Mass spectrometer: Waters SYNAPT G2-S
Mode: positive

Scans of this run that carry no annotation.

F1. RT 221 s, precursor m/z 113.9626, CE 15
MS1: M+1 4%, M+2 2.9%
105.543 <100>

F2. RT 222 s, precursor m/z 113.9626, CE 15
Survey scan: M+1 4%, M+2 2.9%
94.351 <100>

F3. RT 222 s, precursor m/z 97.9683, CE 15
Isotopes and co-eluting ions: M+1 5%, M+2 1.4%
57.604 <100>
95.049 <76>
95.517 <55>

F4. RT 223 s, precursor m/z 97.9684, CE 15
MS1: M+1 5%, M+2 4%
67.432 <100>
94.646 <50>

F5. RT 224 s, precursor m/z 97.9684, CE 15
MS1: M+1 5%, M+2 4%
83.225 <100>

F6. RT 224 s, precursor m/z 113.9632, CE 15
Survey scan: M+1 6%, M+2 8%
89.531 <100>

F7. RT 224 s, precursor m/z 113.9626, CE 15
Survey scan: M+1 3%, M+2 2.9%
57.376 <77>
64.716 <98>
72.953 <48>
98.653 <100>
106.268 <47>
110.349 <62>

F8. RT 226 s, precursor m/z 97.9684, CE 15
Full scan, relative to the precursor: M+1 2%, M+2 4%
80.733 <61>
82.693 <41>
84.594 <100>
90.451 <75>

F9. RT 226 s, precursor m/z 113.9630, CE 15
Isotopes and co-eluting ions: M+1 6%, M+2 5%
62.774 <100>

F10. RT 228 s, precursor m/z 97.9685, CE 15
56.568 <55>
63.477 <37>
77.749 <41>
82.941 <39>
83.219 <29>
84.413 <100>
85.798 <45>

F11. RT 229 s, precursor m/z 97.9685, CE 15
72.937 <100>

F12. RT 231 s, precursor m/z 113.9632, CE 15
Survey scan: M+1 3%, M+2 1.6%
72.937 <100>
